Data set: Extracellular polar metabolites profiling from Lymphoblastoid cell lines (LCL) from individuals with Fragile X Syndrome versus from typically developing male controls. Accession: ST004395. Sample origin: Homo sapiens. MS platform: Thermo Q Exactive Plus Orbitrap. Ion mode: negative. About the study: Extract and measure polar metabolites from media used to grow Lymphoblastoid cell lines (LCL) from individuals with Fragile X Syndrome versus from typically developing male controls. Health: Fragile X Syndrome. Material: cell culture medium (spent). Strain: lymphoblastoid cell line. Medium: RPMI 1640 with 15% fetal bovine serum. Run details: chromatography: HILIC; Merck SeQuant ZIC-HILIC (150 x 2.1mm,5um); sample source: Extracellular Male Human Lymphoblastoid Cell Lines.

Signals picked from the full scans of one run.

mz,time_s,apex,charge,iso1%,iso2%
245.043,459,1.7e6,-,-,-
168.831,459,1.5e6,-,-,-
290.088,459,9.2e5,1,12,2
247.040,459,6.3e5,1,8,-
326.065,459,4.3e5,1,8,28
200.806,460,1.8e6,-,-,-
137.891,460,1.5e6,1,8,-
198.809,460,1.4e6,-,-,-
308.099,460,1.1e6,1,14,3
202.803,460,9.1e5,-,-,-
275.054,460,6.1e5,1,7,27
344.928,460,5.0e5,-,-,-
153.868,463,1.6e6,-,-,-
155.865,463,1.0e6,-,-,-
197.807,463,5.3e5,-,-,-
89.023,465,3.9e7,1,3,-
106.040,465,5.0e6,-,-,-
107.035,465,2.5e6,-,-,-
87.007,466,7.5e5,-,-,-
217.029,467,2.5e6,-,-,-
216.036,467,5.1e5,-,-,-
369.121,469,8.3e5,1,17,4
120.056,469,5.7e5,-,-,-
89.023,470,2.4e7,1,4,-
215.032,470,7.6e6,-,-,-
87.007,470,9.3e5,-,-,-
101.023,472,7.6e5,-,-,-
93.033,472,5.9e5,-,-,-
132.056,473,1.7e6,1,8,-
131.035,473,1.1e6,1,9,17
157.051,473,7.6e5,-,-,-
118.040,473,7.0e5,-,-,-
122.035,473,6.3e5,-,-,-
163.062,473,5.7e5,-,-,-
159.067,473,5.3e5,-,-,-
105.045,473,5.1e5,-,-,-
118.050,475,4.2e6,1,5,-
298.114,475,1.2e6,1,9,-
71.012,475,7.5e5,-,-,-
88.039,475,5.9e5,-,-,-
89.023,477,1.9e7,-,-,-
165.040,477,2.5e6,1,6,-
88.039,479,4.1e6,-,-,-
117.927,479,7.2e5,-,-,-
295.043,481,1.2e6,1,10,9
131.035,482,6.5e5,-,-,-
130.050,483,1.1e7,1,6,-
101.023,483,1.0e6,-,-,-
242.052,483,9.5e5,1,7,-
71.012,483,9.1e5,-,-,-
120.056,483,4.6e5,-,-,-
88.039,485,8.8e6,1,3,-
116.927,485,6.1e6,-,-,-
310.115,485,3.1e6,-,-,-
154.061,485,3.1e6,-,-,-
366.109,485,2.8e6,-,-,-
113.023,485,2.2e6,1,6,-
179.055,485,1.6e6,1,7,-
124.006,485,1.3e6,-,-,-
367.105,485,1.1e7,1,14,3
547.169,485,7.9e5,1,22,5
130.061,486,6.5e5,-,-,-
143.034,486,5.9e5,-,-,-
171.005,486,5.3e5,-,-,-
85.028,489,6.2e5,-,-,-
76.969,490,1.4e6,-,-,-
195.050,492,5.6e6,-,-,-
94.979,492,5.5e6,-,-,-
278.981,492,3.2e6,-,-,-
107.035,492,3.0e6,-,-,-
112.050,492,6.2e5,-,-,-
325.125,492,3.0e6,1,13,-
346.056,492,4.9e5,1,11,-
109.039,493,1.6e6,-,-,-
145.051,493,1.4e6,-,-,-
133.051,493,5.4e5,-,-,-
130.040,493,5.3e5,-,-,-
186.078,493,4.8e5,-,-,-
383.100,495,1.2e6,1,14,3
93.033,495,6.4e5,-,-,-
89.023,496,1.4e7,-,-,-
113.034,496,7.1e5,-,-,-
124.006,497,9.4e6,1,2,5
82.028,497,9.0e5,-,-,-
171.067,497,6.1e5,-,-,-
114.018,497,4.3e5,-,-,-
145.061,499,1.1e8,1,0,1
146.064,499,6.3e6,1,10,-
292.059,499,6.1e5,-,-,-
101.071,499,5.8e5,-,-,-
128.034,500,1.6e7,1,6,-
127.050,500,9.7e6,1,6,-
106.040,500,6.0e6,-,-,-
107.035,500,3.4e6,1,5,-
132.056,500,1.6e6,1,8,-
200.997,500,1.1e6,-,-,-
131.035,500,1.0e6,-,-,-
167.043,500,9.3e5,1,7,12
146.058,500,9.1e5,-,-,-
121.051,500,7.4e5,-,-,-
98.023,500,7.1e5,-,-,-
148.050,500,7.0e5,-,-,-
125.035,500,6.2e5,-,-,-
136.050,500,6.0e5,-,-,-
134.035,500,5.4e5,-,-,-
244.987,500,5.1e5,-,-,-
100.932,502,2.9e6,-,-,-
313.113,502,2.3e6,1,11,1
115.919,502,2.0e6,-,-,-
182.986,502,1.8e6,-,-,-
91.029,502,7.6e5,-,-,-
120.056,502,5.8e5,-,-,-
122.035,502,5.7e5,-,-,-
94.979,503,6.3e6,-,-,-
114.018,503,8.9e5,-,-,-
131.045,506,1.2e7,1,5,-
113.034,506,2.2e6,1,5,-
134.894,506,1.6e6,-,-,-
114.055,506,6.9e5,-,-,-
230.039,506,5.9e5,1,6,-
161.045,507,3.1e6,-,-,-
299.097,507,1.0e6,1,9,-
285.082,510,4.5e5,1,11,-
216.023,512,4.6e5,-,-,-
107.035,513,3.3e6,-,-,-
131.035,515,9.7e5,-,-,-
133.051,515,5.4e5,-,-,-
130.040,515,5.4e5,-,-,-
89.023,519,1.0e7,-,-,-
131.035,519,6.3e5,-,-,-
325.025,519,5.6e5,1,12,2
225.099,520,2.7e6,1,10,-
272.883,522,4.5e5,-,-,-
337.063,522,4.5e5,1,16,-
196.072,523,1.2e6,1,8,-
88.039,523,6.0e5,-,-,-
148.049,523,4.4e5,-,-,-
227.960,523,6.7e5,-,-,-
102.055,525,8.1e6,-,-,-
315.081,525,1.4e6,1,12,-
93.033,525,6.2e5,-,-,-
184.970,525,5.9e5,1,13,-
246.971,525,5.0e5,-,-,-
146.045,526,7.5e7,1,6,-
128.034,526,1.9e7,1,5,2
89.023,526,1.0e7,-,-,-
183.970,526,5.8e6,-,-,-
245.971,526,5.6e6,-,-,-
107.035,526,2.5e6,-,-,-
74.023,526,2.3e6,-,-,-
201.981,526,1.4e6,-,-,-
174.040,526,8.1e5,1,6,-
168.027,526,7.2e5,-,-,-
92.024,526,6.3e5,-,-,-
98.023,526,5.9e5,-,-,-
121.051,526,5.6e5,-,-,-
94.979,527,6.2e6,-,-,-
100.932,527,1.2e6,-,-,-
165.959,527,6.2e5,-,-,-
133.032,530,4.8e5,-,-,-
131.035,532,7.5e5,-,-,-
121.051,532,4.4e5,-,-,-
132.029,535,1.3e7,1,5,-
88.039,535,1.9e6,1,3,-
130.086,535,1.1e6,-,-,-
131.081,535,8.1e5,1,5,-
113.023,535,5.4e5,-,-,-
231.955,536,8.9e5,-,-,-
134.894,536,8.4e5,-,-,-
143.975,536,5.6e5,-,-,-
174.088,536,4.9e5,1,7,-
205.960,536,4.8e5,-,-,-
89.023,537,8.8e6,-,-,-
93.033,537,6.1e5,-,-,-
98.023,542,4.8e5,-,-,-
148.051,543,6.3e5,-,-,-
134.035,543,5.5e5,-,-,-
195.905,543,5.4e5,-,-,-
157.051,543,4.8e5,-,-,-
159.067,543,4.4e5,-,-,-
116.927,545,4.6e6,-,-,-
194.905,545,3.3e6,-,-,-
175.024,546,7.6e5,1,7,-
87.007,546,7.4e5,-,-,-
147.029,548,2.1e6,1,5,-
93.033,548,5.8e5,-,-,-
117.927,548,5.6e5,1,11,-
117.018,549,1.2e7,1,5,-
73.028,549,9.9e5,1,5,-
129.018,549,5.6e5,-,-,-
113.023,549,4.2e5,-,-,-
93.033,555,6.4e5,-,-,-
107.035,556,2.8e6,-,-,-
130.086,556,9.9e5,-,-,-
121.051,556,5.8e5,-,-,-
133.051,556,5.1e5,-,-,-
89.023,558,6.8e6,-,-,-
131.035,558,9.0e5,-,-,-
145.013,561,7.3e6,1,6,1
101.023,561,3.9e6,1,5,-
260.998,562,5.8e5,1,7,8
250.946,562,5.3e5,-,-,-
120.011,564,1.2e6,1,4,4
130.086,564,9.3e5,-,-,-
203.942,564,5.6e5,-,-,-
239.016,565,8.5e6,1,5,9
89.023,565,6.4e6,-,-,-
94.979,565,4.7e6,-,-,-
78.958,568,2.8e6,-,-,-
96.968,571,1.9e7,-,-,-
178.883,571,1.8e6,-,-,-
130.086,572,9.7e5,-,-,-
96.968,575,4.5e7,1,0,1
78.958,575,2.6e7,-,-,-
194.946,577,1.4e7,-,-,-
176.935,577,1.4e7,-,-,-
414.846,577,2.3e6,1,5,2
292.924,577,1.1e6,-,-,-
158.924,577,1.1e6,-,-,-
83.024,577,8.4e5,-,-,-
512.823,577,8.1e5,1,7,6
116.927,577,8.0e5,-,-,-
122.035,577,6.4e5,-,-,-
130.040,577,4.7e5,1,14,-
96.968,580,4.5e7,-,-,-
146.045,580,7.9e5,1,5,-
216.928,580,6.1e5,-,-,-
133.013,581,1.8e7,1,5,1
115.002,581,2.3e6,1,4,-
107.035,581,2.1e6,-,-,-
161.045,582,1.3e6,-,-,-
314.906,582,6.3e5,-,-,-
200.986,582,4.9e5,-,-,-
134.016,584,7.6e5,-,-,-
116.927,585,1.2e6,-,-,-
78.958,587,1.8e7,-,-,-
89.023,587,6.5e6,-,-,-
261.007,587,9.8e5,1,9,5
179.055,588,2.1e7,1,7,1
161.045,588,1.6e6,1,7,-
325.184,588,5.1e5,1,23,5
179.884,590,4.7e5,-,-,-
196.894,591,1.3e7,-,-,-
78.958,591,8.6e6,-,-,-
106.040,591,4.8e6,-,-,-
178.883,591,4.1e6,-,-,-
107.035,591,2.6e6,-,-,-
197.894,591,1.5e6,1,13,-
109.039,591,1.2e6,1,5,-
194.900,591,7.1e5,-,-,-
130.086,593,9.5e5,-,-,-
296.820,597,7.3e5,1,23,-
96.968,598,8.1e6,-,-,-
80.964,605,5.1e5,-,-,-
78.958,610,2.5e6,-,-,-
83.024,614,6.9e5,-,-,-
80.964,617,5.0e5,-,-,-
89.023,620,4.4e6,-,-,-
76.969,620,4.4e5,-,-,-
80.964,621,4.6e5,-,-,-
199.969,623,1.4e6,1,4,9
195.905,633,4.3e5,1,10,-
194.905,635,2.6e6,-,-,-
91.029,636,5.0e5,1,6,-
80.964,637,4.9e5,-,-,-
121.051,637,4.8e5,-,-,-
117.927,637,4.3e5,1,10,-
130.086,642,8.8e5,-,-,-
76.969,642,4.7e5,-,-,-
96.959,643,6.9e6,-,-,-
196.885,649,2.5e6,-,-,-
216.981,649,9.4e5,-,-,-
138.970,649,4.4e5,-,-,-
96.959,651,5.2e7,-,-,-
134.894,651,6.3e5,-,-,-
89.023,652,4.2e6,-,-,-
259.839,652,4.1e6,-,-,-
130.086,652,9.0e5,-,-,-
179.882,652,5.2e5,-,-,-
97.958,652,4.3e5,-,-,-
91.029,653,6.2e5,-,-,-
260.839,654,5.4e5,-,-,-
194.927,655,1.2e7,1,0,10
106.040,655,4.9e6,1,6,3
107.035,655,2.7e6,1,5,-
98.955,655,2.5e6,-,-,-
109.039,655,1.2e6,-,-,-
83.024,655,7.9e5,-,-,-
118.040,655,5.3e5,1,7,-
90.008,655,4.9e5,-,-,-
120.056,655,4.5e5,-,-,-
98.963,655,4.5e5,-,-,-
118.941,655,4.4e5,-,-,-
216.909,656,1.4e6,-,-,-
131.035,656,8.7e5,1,6,-
134.894,658,8.0e5,-,-,-
80.964,658,4.8e5,-,-,-
173.008,661,3.0e6,1,7,-
129.018,661,1.8e6,-,-,-
85.028,661,7.7e5,-,-,-
89.023,662,3.7e6,-,-,-
191.019,664,1.0e7,1,7,1
111.008,664,1.5e6,1,6,-
96.968,665,1.3e6,-,-,-
83.024,672,6.6e5,-,-,-
94.979,680,2.8e6,-,-,-
96.968,680,1.1e6,-,-,-
109.039,681,1.3e6,-,-,-
91.029,681,7.0e5,-,-,-
157.051,681,5.8e5,-,-,-
145.051,683,1.3e6,-,-,-
83.024,683,7.6e5,-,-,-
118.040,683,6.2e5,-,-,-
163.062,683,5.3e5,1,9,-
130.040,683,5.2e5,-,-,-
120.056,683,5.0e5,-,-,-
80.964,683,4.8e5,-,-,-
89.023,686,3.2e6,-,-,-
109.039,689,9.6e5,-,-,-
131.081,694,1.6e7,1,6,1
89.023,696,3.3e6,-,-,-
109.039,696,9.8e5,-,-,-
94.979,697,3.8e6,-,-,-
106.040,697,3.6e6,-,-,-
83.024,697,7.2e5,-,-,-
83.024,703,9.1e5,-,-,-
122.035,703,6.9e5,1,7,-
91.029,703,6.6e5,1,7,-
134.035,703,5.5e5,1,6,-
130.040,703,4.8e5,-,-,-
130.086,705,7.2e5,-,-,-
98.023,705,4.7e5,-,-,-
89.023,709,3.0e6,-,-,-
94.979,715,3.7e6,-,-,-
89.023,716,3.0e6,-,-,-
131.035,716,9.0e5,-,-,-
121.051,716,5.3e5,-,-,-
171.067,716,5.0e5,1,11,-
92.024,716,4.9e5,-,-,-
80.964,716,4.8e5,-,-,-
133.051,716,4.6e5,-,-,-
106.040,718,4.8e6,-,-,-
132.056,718,1.4e6,1,7,-
109.039,718,1.3e6,1,6,-
83.024,718,7.7e5,-,-,-
148.051,718,6.7e5,1,7,-
91.029,718,6.6e5,1,5,-
136.050,718,5.1e5,1,7,8
130.086,724,9.1e5,-,-,-
83.024,728,8.3e5,-,-,-
91.029,728,6.2e5,-,-,-
89.023,731,2.6e6,-,-,-
134.894,732,9.3e5,-,-,-
80.964,740,4.4e5,-,-,-
94.979,741,3.5e6,-,-,-
130.086,741,6.7e5,-,-,-
89.023,746,2.5e6,-,-,-
89.023,750,2.8e6,-,-,-
130.086,750,6.9e5,-,-,-
94.979,751,3.8e6,-,-,-
83.024,753,7.7e5,1,3,-
109.039,754,9.7e5,-,-,-
91.029,754,5.1e5,-,-,-
145.097,757,3.5e6,1,8,-
117.927,759,4.4e5,-,-,-
91.029,760,4.4e5,-,-,-
94.979,762,3.9e6,-,-,-
83.024,766,5.6e5,-,-,-
89.023,769,2.5e6,-,-,-
94.979,772,4.0e6,-,-,-
76.969,779,1.0e6,-,-,-
83.024,779,5.1e5,-,-,-
94.979,782,4.1e6,-,-,-
369.198,785,1.1e6,1,13,-
173.103,786,1.9e7,1,7,-
131.081,786,5.2e6,1,6,1
156.077,786,5.4e5,-,-,-
521.328,786,5.1e5,-,-,-
80.964,789,5.0e5,-,-,-
89.023,791,2.6e6,-,-,-
258.082,792,5.0e5,-,-,-
83.024,793,6.1e5,-,-,-
195.086,796,4.9e5,-,-,-
83.024,807,5.8e5,-,-,-
89.023,817,2.4e6,-,-,-
80.964,817,4.8e5,-,-,-
130.086,818,6.0e5,-,-,-
109.039,820,1.1e6,-,-,-
83.024,820,8.2e5,-,-,-
145.051,820,7.5e5,-,-,-
117.927,820,4.2e5,-,-,-
94.979,833,3.9e6,-,-,-
109.039,836,7.2e5,-,-,-
117.927,840,4.4e5,-,-,-
94.979,847,3.8e6,-,-,-
130.086,847,5.6e5,-,-,-
83.024,852,7.5e5,-,-,-
89.023,858,2.1e6,-,-,-
130.086,859,6.3e5,-,-,-
94.979,861,3.8e6,-,-,-
